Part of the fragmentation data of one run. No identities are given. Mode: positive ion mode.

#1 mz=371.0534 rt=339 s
59.064	0.157
116.967	0.427
129.053	0.043
134.980	0.035
159.013	0.042
184.855	0.038
195.036	0.876
267.002	0.033
268.264	0.050
310.994	0.067
329.010	0.253
353.034	0.048
353.054	0.067
371.056	1.000

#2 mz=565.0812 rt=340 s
116.968	0.038
195.037	0.232
268.949	0.065
311.003	0.039
329.007	0.122
371.054	1.000
565.080	0.083

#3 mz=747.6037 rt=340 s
184.073	0.394
689.557	1.000
747.599	0.729

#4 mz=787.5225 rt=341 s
184.073	0.120
185.074	0.023
444.222	0.045
503.291	0.019
602.555	0.016
638.401	0.016
646.487	0.027
668.409	0.011
727.550	0.011
729.566	0.011
729.590	0.017
770.592	0.012
784.972	0.006
785.022	0.012
787.526	1.000

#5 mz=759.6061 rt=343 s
124.999	0.031
184.073	1.000
185.077	0.150
371.060	0.040
618.452	0.032
701.558	0.521
711.518	0.034

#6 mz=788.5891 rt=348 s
184.073	0.163
730.536	1.000
788.586	0.365

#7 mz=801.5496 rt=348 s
184.073	0.094
185.080	0.020
219.175	0.267
523.382	0.013
780.548	0.010
784.491	0.024
784.518	0.042
784.571	0.010
801.556	1.000

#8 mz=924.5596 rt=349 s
184.073	0.104
730.536	1.000
924.553	0.180

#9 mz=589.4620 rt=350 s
59.063	0.102
59.086	0.007
195.034	0.018
201.043	0.043
395.071	0.068
395.089	0.090
397.062	0.017
427.026	0.036
531.398	0.010
554.437	0.020
572.432	0.072
572.467	0.103
589.464	1.000

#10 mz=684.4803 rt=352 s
119.088	0.167
341.023	0.077
399.301	0.067
429.084	0.043
643.290	0.106
667.458	1.000
684.480	0.366

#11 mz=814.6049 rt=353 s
184.074	0.141
756.551	1.000
814.603	0.163

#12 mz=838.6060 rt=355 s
184.074	0.126
780.551	1.000
838.605	0.150

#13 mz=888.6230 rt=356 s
184.073	0.101
628.537	0.066
830.566	1.000
888.616	0.178

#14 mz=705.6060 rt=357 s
184.074	1.000
185.077	0.392
186.078	0.169
687.566	0.051

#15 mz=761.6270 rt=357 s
184.074	0.293
703.573	1.000
761.623	0.125

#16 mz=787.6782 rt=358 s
86.096	0.045
184.075	0.696
476.310	0.126
524.317	0.044
542.495	0.045
544.487	0.157
597.488	0.070
604.492	0.094
668.488	0.335
703.574	0.051
726.564	0.104
727.557	1.000
727.597	0.362
728.490	0.052
729.599	0.052

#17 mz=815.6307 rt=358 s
184.073	0.135
756.550	0.075
757.555	1.000

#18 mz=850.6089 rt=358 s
184.072	0.134
792.550	1.000
850.599	0.202

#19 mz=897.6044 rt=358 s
184.073	0.197
703.572	1.000
897.598	0.185

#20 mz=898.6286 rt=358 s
184.073	0.208
703.568	0.175
704.574	1.000

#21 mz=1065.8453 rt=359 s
184.073	0.144
542.478	0.033
666.484	0.149
703.575	1.000
725.557	0.489
780.542	0.031
780.571	0.061
1065.839	0.248

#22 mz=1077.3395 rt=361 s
542.491	0.072
666.479	0.217
667.492	0.068
725.555	1.000
726.561	0.390
1017.545	0.046
1077.338	0.624

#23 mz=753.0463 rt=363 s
125.002	0.033
184.074	1.000
185.077	0.044
542.492	0.136
619.470	0.156
666.480	0.255
703.574	0.824
704.581	0.165
705.582	0.100
706.534	0.213
725.556	0.981
726.555	0.099
730.542	0.038
743.452	0.162
744.554	0.124
753.050	0.231

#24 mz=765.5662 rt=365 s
184.073	0.302
185.076	0.048
337.271	0.032
338.273	0.050
542.489	0.068
621.481	0.068
622.483	0.042
623.496	0.056
624.501	0.810
666.481	0.055
667.489	0.040
706.535	0.068
707.538	1.000
725.553	0.218
726.541	0.041
726.564	0.146
746.474	0.033

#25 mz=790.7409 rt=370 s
184.073	0.384
369.350	0.940
404.387	0.282
607.472	0.038
649.515	0.107
731.455	0.031
732.549	1.000
780.545	0.040
781.548	0.038
782.568	0.106
783.569	0.036

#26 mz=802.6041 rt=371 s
184.073	0.163
619.469	0.154
743.461	0.160
744.552	1.000

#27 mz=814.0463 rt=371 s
184.073	0.211
478.330	0.039
502.327	0.057
550.328	0.042
627.547	0.023
628.530	0.118
629.546	0.314
630.521	0.027
672.922	0.023
673.512	0.050
681.465	0.023
685.916	0.029
755.613	0.038
756.550	0.627
782.554	0.024
814.045	1.000

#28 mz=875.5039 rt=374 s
116.967	0.031
184.074	0.040
195.037	0.666
578.492	0.037
579.530	0.038
732.560	0.023
817.596	0.156
875.499	1.000

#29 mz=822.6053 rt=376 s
184.073	0.215
764.557	0.398
822.598	1.000

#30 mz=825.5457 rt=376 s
184.073	0.035
367.188	0.010
478.325	0.089
478.349	0.010
514.301	0.022
533.292	0.006
550.327	0.111
550.366	0.006
551.330	0.009
623.509	0.076
640.281	0.007
697.431	0.041
697.924	0.007
712.277	0.009
767.581	0.086
785.444	0.017
806.573	0.088
807.580	0.053
807.612	0.008
808.569	0.027
808.590	0.008
825.541	1.000

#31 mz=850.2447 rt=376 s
184.071	0.094
207.030	0.019
223.063	0.026
225.044	0.020
267.002	0.017
281.050	0.127
297.076	0.026
341.014	0.053
355.072	0.352
371.099	0.241
389.106	0.031
429.085	0.136
445.115	0.195
503.100	0.061
519.141	0.024
792.551	0.058
792.607	0.018
806.565	0.088
815.202	0.112
815.227	0.039
820.524	0.018
850.250	1.000

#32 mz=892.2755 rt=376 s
59.061	0.059
184.074	0.278
540.290	0.037
795.036	0.045
806.567	0.130
833.596	0.693
834.562	0.128
834.590	1.000
834.636	0.179
892.278	0.905

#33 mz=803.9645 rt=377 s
184.073	0.582
185.078	0.056
745.550	0.045
782.566	0.836
783.568	1.000
784.574	0.298

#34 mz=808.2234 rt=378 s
125.000	0.037
184.073	1.000
185.076	0.214
186.077	0.055
805.982	0.032

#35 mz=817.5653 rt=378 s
184.073	0.235
185.076	0.032
758.566	0.081
759.569	1.000
806.567	0.175
807.570	0.040
808.575	0.059
809.578	0.034

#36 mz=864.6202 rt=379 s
184.073	0.108
806.566	1.000
864.620	0.141

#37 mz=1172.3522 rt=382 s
184.073	0.257
721.467	0.061
721.496	0.080
745.471	0.078
758.567	0.981
759.573	0.216
760.580	0.069
767.575	0.064
770.576	0.080
780.549	1.000
781.556	0.222
782.567	0.893
783.553	0.059
783.592	0.049
794.548	0.050
794.585	0.055
804.548	0.964
805.549	0.144
806.571	0.191
807.579	0.049
828.557	0.322
829.543	0.070

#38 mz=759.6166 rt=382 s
86.098	0.047
125.001	0.115
184.073	1.000
184.851	0.054
184.963	0.062
185.076	0.389
496.340	0.040
497.343	0.056
576.505	0.032
757.135	0.230

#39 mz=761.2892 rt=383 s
124.999	0.035
184.074	1.000
185.077	0.371
186.078	0.239
187.081	0.030
759.572	0.039

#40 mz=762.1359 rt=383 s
125.001	0.043
184.074	1.000
185.076	0.409
186.078	0.334
187.082	0.060
759.147	0.040

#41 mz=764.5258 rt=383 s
184.073	0.059
579.534	0.333
623.503	1.000
764.531	0.940

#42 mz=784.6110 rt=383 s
125.000	0.030
184.074	1.000
185.077	0.344
186.078	0.134
782.051	0.050

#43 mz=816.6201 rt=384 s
184.074	0.143
758.568	1.000
816.620	0.151

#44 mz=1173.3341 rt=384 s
184.074	0.211
597.485	0.043
721.470	0.071
758.568	1.000
759.563	0.143
760.584	0.056
771.493	0.040
780.552	0.760
781.547	0.219
782.571	0.546
783.571	0.157
796.581	0.040
804.545	0.066
805.552	0.124
806.566	0.458
807.582	0.037
807.597	0.043
808.584	0.232
828.542	0.087
829.552	0.050
830.560	0.336
1173.339	0.400

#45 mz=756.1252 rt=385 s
184.074	1.000
185.076	0.052

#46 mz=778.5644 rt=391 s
124.999	0.007
184.073	0.210
478.326	0.014
502.326	0.012
503.337	0.007
524.308	0.010
576.513	0.008
579.532	0.033
637.516	0.202
720.557	0.017
743.623	0.009
758.570	0.144
778.567	1.000

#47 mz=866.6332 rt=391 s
184.073	0.107
808.583	1.000
866.631	0.171

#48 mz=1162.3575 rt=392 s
184.073	0.116
746.568	0.054
747.568	0.039
758.564	1.000
759.573	0.245
760.575	0.056
780.549	0.198
781.552	0.188
782.565	0.260
783.565	0.032
784.584	0.350
785.586	0.134
786.585	0.033
806.560	0.099
807.563	0.084
808.582	0.290
1162.346	0.206

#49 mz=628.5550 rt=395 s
313.273	0.184
355.284	0.157
593.511	1.000
611.527	0.084
628.549	0.248

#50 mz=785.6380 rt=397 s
86.098	0.039
125.000	0.088
184.074	1.000
184.963	0.050
185.076	0.377
783.066	0.193

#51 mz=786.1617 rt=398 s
125.000	0.047
184.074	1.000
185.077	0.260
186.078	0.046

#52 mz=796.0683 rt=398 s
184.074	1.000
623.496	0.074
624.504	0.046
747.486	0.092
748.496	0.070
766.569	0.071
784.582	0.641
785.583	0.475
790.574	0.035
796.071	0.103

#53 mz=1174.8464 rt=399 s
184.074	0.184
731.604	0.050
732.609	0.032
746.557	0.064
747.579	0.036
758.567	0.532
759.565	0.266
772.585	0.332
773.584	0.170
780.549	0.233
781.556	0.148
782.563	0.073
784.584	1.000
785.587	0.493
786.580	0.051
806.564	0.538
807.568	0.320
808.570	0.072
808.600	0.071
809.593	0.039
811.601	0.033
1174.854	0.512

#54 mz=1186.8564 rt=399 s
184.074	0.159
746.564	0.071
758.569	0.543
759.563	0.103
759.587	0.065
767.586	0.061
772.584	0.282
773.588	0.109
780.555	0.158
781.556	0.074
782.555	0.099
782.597	0.062
784.578	1.000
785.585	0.317
796.586	0.173
806.563	0.469
807.570	0.210
808.583	0.463
809.583	0.177
830.563	0.200
831.563	0.085
1186.845	0.764

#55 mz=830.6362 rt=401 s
184.073	0.126
647.498	0.078
771.490	0.087
772.583	1.000

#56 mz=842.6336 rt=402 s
184.074	0.115
784.581	1.000
842.634	0.141

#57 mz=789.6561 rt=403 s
184.074	0.389
606.491	0.039
730.483	0.178
731.603	1.000
772.579	0.121
784.584	0.119

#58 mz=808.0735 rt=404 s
184.074	1.000
624.502	0.047
748.493	0.044
808.064	0.033

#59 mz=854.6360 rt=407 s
184.074	0.117
796.582	1.000
854.637	0.202

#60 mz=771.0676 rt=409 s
125.001	0.046
184.074	1.000
185.077	0.249
186.078	0.099
723.491	0.053
758.565	0.072
759.572	0.050
760.583	0.389
761.585	0.313
762.591	0.295
763.591	0.191
764.592	0.058
771.058	0.128

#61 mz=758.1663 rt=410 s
184.073	1.000
185.076	0.033

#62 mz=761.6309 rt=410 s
86.098	0.040
125.000	0.087
184.073	1.000
184.963	0.055
185.076	0.383
497.340	0.042
759.144	0.183

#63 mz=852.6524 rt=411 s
184.073	0.113
794.601	1.000
852.654	0.144

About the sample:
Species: Homo sapiens
Sample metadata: clinical group: healthy control; material: fasted plasma; method: positive mode QTOF
Dataset: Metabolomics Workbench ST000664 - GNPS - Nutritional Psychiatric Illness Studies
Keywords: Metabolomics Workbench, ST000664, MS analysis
